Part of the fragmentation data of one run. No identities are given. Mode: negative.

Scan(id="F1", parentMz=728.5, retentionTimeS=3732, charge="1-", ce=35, mz=[709.9,660.1,659.2,478.2,464.1,282.3,281.2,268.2,267.2], rel=[5,4,14,16,5,6,45,14,100])

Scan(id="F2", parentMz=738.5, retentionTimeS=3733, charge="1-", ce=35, mz=[476.2,280.2,279.2], rel=[14,16,100])

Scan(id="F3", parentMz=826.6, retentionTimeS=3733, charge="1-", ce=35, mz=[780.4,767.3,766.3,765.5,764.3], rel=[4,31,100,21,28])

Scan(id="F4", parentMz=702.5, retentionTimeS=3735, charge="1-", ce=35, mz=[452.1,306.1,268.3,267.2,256.3,255.2], rel=[17,9,14,100,6,30])

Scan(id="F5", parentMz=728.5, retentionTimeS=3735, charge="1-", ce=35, mz=[710.1,660.3,659.2,478.2,464.1,282.3,281.2,268.3,267.2], rel=[4,6,18,22,4,6,42,15,100])

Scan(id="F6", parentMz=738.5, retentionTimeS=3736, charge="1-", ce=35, mz=[476.2,280.2,279.2], rel=[15,12,100])

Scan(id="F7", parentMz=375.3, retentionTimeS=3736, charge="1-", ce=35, mz=[375.0,373.5,367.3,359.1,357.0,356.3,355.2,342.2,331.9,330.7,329.7,328.7,327.7,316.8,310.0,307.0,306.0,293.3,290.2,255.1,228.9,177.1], rel=[29,26,14,50,12,31,18,15,54,100,71,81,52,61,37,47,12,12,18,22,13,25])

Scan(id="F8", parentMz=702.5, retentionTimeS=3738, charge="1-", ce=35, mz=[452.2,306.1,268.3,267.2,255.2], rel=[12,12,14,100,29])

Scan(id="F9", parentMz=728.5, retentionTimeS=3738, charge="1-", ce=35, mz=[710.1,660.2,659.2,479.1,478.2,464.1,282.2,281.2,268.3,267.2], rel=[6,5,17,4,15,5,9,51,16,100])

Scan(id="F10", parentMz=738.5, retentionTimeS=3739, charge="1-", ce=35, mz=[477.2,476.1,458.2,280.1,279.2], rel=[4,16,4,14,100])

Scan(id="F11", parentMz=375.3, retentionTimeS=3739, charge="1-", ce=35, mz=[359.1,358.0,357.0,356.2,343.3,341.4,331.8,330.8,329.8,328.8,327.8,317.5,312.1,309.9,307.0,306.2,292.2,248.1,239.9,239.0,232.9,189.7], rel=[9,33,32,24,8,8,34,100,44,54,30,6,15,12,16,24,9,10,6,12,30,6])

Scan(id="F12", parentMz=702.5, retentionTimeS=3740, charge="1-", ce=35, mz=[452.3,306.0,268.3,267.1,255.2], rel=[16,14,16,100,29])

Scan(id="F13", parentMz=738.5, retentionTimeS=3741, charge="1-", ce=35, mz=[476.1,280.3,279.2], rel=[17,18,100])

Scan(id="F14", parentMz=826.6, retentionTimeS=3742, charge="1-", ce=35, mz=[767.4,766.4,765.4,764.3], rel=[27,100,18,25])

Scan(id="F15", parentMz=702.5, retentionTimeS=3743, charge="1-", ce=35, mz=[452.2,306.1,268.2,267.2,255.3], rel=[12,6,15,100,26])

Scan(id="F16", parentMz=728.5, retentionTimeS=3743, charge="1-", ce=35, mz=[710.2,682.0,660.3,659.1,478.2,464.2,282.1,281.2,268.3,267.2], rel=[8,4,8,13,18,4,11,53,11,100])

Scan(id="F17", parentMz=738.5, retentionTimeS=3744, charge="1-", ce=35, mz=[476.1,280.3,279.2], rel=[19,18,100])

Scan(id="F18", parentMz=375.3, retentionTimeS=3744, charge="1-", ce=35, mz=[375.3,358.9,358.0,357.2,355.9,346.7,331.9,330.9,330.0,328.8,327.8,317.0,310.0,308.3,307.7,307.1,289.9,255.0,254.3,233.2,231.9,174.9], rel=[32,34,13,14,14,18,32,100,59,84,35,15,12,10,12,84,42,13,11,16,14,11])

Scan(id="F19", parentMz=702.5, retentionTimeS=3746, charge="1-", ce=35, mz=[452.2,268.2,267.2,256.3,255.2], rel=[14,14,100,5,29])

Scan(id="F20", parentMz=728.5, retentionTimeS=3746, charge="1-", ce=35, mz=[660.3,659.3,479.2,478.2,282.3,281.1,268.2,267.1], rel=[8,17,4,17,4,47,14,100])

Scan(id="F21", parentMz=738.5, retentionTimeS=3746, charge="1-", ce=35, mz=[476.3,280.2,279.1], rel=[14,12,100])

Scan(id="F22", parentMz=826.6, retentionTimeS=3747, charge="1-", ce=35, mz=[807.2,767.3,766.4,765.4,764.3], rel=[5,27,100,20,28])

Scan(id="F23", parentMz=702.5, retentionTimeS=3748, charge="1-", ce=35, mz=[452.2,268.2,267.2,256.2,255.3], rel=[14,14,100,5,33])

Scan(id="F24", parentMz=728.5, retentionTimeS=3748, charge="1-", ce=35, mz=[710.1,668.2,660.3,659.2,478.1,282.2,281.2,268.3,267.2], rel=[6,5,7,17,17,7,44,11,100])

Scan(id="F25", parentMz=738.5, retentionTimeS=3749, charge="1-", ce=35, mz=[476.2,280.3,279.2], rel=[18,17,100])

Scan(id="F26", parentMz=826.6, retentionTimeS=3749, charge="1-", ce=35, mz=[807.2,779.3,767.3,766.4,765.5,764.3], rel=[5,5,25,100,14,24])

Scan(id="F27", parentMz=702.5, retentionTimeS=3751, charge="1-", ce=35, mz=[452.2,268.3,267.2,256.3,255.2], rel=[13,14,100,4,25])

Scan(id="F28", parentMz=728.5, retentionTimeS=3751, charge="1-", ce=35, mz=[709.9,660.0,659.2,478.2,464.3,282.2,281.2,268.1,267.1], rel=[6,5,12,19,6,7,46,15,100])

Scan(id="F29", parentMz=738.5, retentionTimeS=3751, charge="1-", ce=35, mz=[476.2,280.3,279.2], rel=[16,16,100])

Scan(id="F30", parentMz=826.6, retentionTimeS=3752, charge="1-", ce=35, mz=[808.3,807.3,767.3,766.3,765.5,764.3], rel=[4,7,28,100,19,30])

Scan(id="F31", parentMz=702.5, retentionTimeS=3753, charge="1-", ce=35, mz=[452.1,268.2,267.2,255.2], rel=[14,19,100,29])

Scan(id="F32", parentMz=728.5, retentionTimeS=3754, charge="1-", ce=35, mz=[710.0,660.2,659.2,479.2,478.2,282.3,281.2,268.3,267.2], rel=[9,7,16,5,15,10,48,12,100])

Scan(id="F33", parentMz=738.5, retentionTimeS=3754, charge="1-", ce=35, mz=[476.2,280.3,279.2], rel=[17,13,100])

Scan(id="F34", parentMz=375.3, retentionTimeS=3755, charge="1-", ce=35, mz=[375.4,358.9,358.1,357.2,355.7,345.4,342.1,332.0,330.9,330.0,328.9,311.7,310.0,308.1,307.0,306.1,292.1,290.1,277.8,257.0,233.1,192.9], rel=[9,12,24,52,13,14,23,19,100,52,42,10,10,33,56,15,9,24,8,16,19,8])

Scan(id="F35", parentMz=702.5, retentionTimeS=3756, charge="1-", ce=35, mz=[452.1,268.2,267.2,255.3], rel=[15,16,100,27])

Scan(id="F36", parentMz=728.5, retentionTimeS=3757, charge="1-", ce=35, mz=[710.1,660.4,659.2,479.3,478.2,464.3,281.2,268.2,267.2], rel=[10,8,14,4,17,4,56,18,100])

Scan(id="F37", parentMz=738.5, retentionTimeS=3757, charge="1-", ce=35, mz=[476.3,280.2,279.2], rel=[16,14,100])

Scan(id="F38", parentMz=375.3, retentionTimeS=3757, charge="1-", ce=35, mz=[375.4,359.1,358.0,356.9,356.1,355.1,333.3,331.9,330.7,329.4,328.4,316.9,315.7,310.0,306.9,305.8,297.1,296.3,290.9,287.1,276.9,233.0], rel=[21,16,13,11,9,12,17,35,100,38,31,14,11,35,20,19,17,12,26,14,13,9])

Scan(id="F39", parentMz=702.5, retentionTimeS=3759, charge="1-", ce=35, mz=[452.1,268.2,267.1,255.2], rel=[15,16,100,29])

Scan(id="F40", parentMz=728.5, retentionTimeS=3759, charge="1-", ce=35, mz=[709.8,659.2,479.3,478.2,282.2,281.2,268.2,267.2], rel=[6,14,6,18,7,47,16,100])

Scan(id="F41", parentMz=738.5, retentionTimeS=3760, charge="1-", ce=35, mz=[476.1,280.2,279.2], rel=[16,13,100])

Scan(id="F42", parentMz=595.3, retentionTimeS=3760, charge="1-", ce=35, mz=[535.3,534.3,533.2,526.9,525.9,451.5,415.1,333.1,316.0,315.1,305.1,280.3,279.3,241.0,223.0], rel=[6,8,5,7,6,4,8,15,7,100,5,8,25,61,27])

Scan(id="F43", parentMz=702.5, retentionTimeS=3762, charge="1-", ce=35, mz=[452.2,268.1,267.1,256.2,255.2], rel=[15,15,100,4,27])

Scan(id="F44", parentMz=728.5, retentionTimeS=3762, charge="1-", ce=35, mz=[709.7,660.2,659.2,478.2,282.2,281.2,268.2,267.3], rel=[5,8,16,19,11,44,16,100])

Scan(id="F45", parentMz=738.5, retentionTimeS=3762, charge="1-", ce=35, mz=[476.2,280.3,279.2], rel=[16,16,100])

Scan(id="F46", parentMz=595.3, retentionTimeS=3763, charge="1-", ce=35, mz=[549.5,534.2,526.8,525.8,333.2,316.0,315.0,304.1,279.3,242.1,241.1,223.0], rel=[5,5,8,9,10,6,100,6,26,5,59,35])

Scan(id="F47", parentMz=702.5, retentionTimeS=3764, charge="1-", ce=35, mz=[452.1,268.3,267.2,256.3,255.2], rel=[18,13,100,4,27])

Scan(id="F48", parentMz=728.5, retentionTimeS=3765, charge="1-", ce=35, mz=[710.0,660.3,659.3,478.2,282.2,281.1,268.2,267.1], rel=[6,6,11,18,7,47,14,100])

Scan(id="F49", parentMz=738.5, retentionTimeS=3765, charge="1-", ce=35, mz=[476.1,280.3,279.2], rel=[14,18,100])

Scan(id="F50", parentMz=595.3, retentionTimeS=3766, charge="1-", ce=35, mz=[549.0,535.5,533.2,527.8,526.8,415.1,333.0,321.0,315.0,305.0,280.3,279.3,240.9,223.0], rel=[7,6,9,4,9,6,6,4,100,4,6,32,45,31])

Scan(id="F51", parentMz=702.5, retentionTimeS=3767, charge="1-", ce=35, mz=[452.1,268.1,267.2,255.3], rel=[12,17,100,30])

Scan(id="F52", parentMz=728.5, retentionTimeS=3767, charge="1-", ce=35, mz=[710.1,660.2,659.2,479.3,478.3,295.3,282.3,281.3,268.3,267.2], rel=[4,8,16,4,16,4,7,47,16,100])

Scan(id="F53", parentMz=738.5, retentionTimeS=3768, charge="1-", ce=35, mz=[477.3,476.1,280.2,279.2], rel=[5,16,18,100])

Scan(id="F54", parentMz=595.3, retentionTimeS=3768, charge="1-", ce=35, mz=[581.3,577.3,549.1,548.1,547.3,534.2,533.3,531.1,527.9,526.7,415.2,333.1,316.0,315.1,305.1,280.1,279.1,241.9,241.0,222.9], rel=[4,8,10,6,4,8,5,5,4,8,7,8,7,100,7,5,40,4,74,36])

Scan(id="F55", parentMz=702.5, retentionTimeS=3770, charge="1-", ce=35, mz=[452.3,268.3,267.2,255.2], rel=[11,12,100,28])

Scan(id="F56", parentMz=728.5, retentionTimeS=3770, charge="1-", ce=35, mz=[710.0,660.3,659.2,478.2,282.3,281.2,268.2,267.1], rel=[5,6,15,17,7,47,13,100])

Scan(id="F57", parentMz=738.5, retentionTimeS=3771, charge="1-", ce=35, mz=[476.1,280.3,279.2], rel=[14,15,100])

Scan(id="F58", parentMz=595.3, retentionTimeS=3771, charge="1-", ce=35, mz=[549.0,548.2,535.8,535.0,534.1,533.3,531.1,528.9,526.9,526.1,508.9,453.1,332.9,316.0,315.0,306.2,304.1,279.2,241.0,223.0], rel=[4,6,8,7,11,7,8,6,8,9,6,7,13,11,100,4,9,20,61,25])

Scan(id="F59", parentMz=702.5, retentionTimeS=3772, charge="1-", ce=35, mz=[452.2,268.2,267.2,255.3], rel=[12,15,100,30])

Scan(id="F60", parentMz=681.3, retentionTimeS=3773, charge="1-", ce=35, mz=[635.9,634.8,594.0,592.9,551.9,550.9,510.0,509.0], rel=[10,43,25,99,22,100,6,23])

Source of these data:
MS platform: Thermo Scientific LTQ FT
Accession: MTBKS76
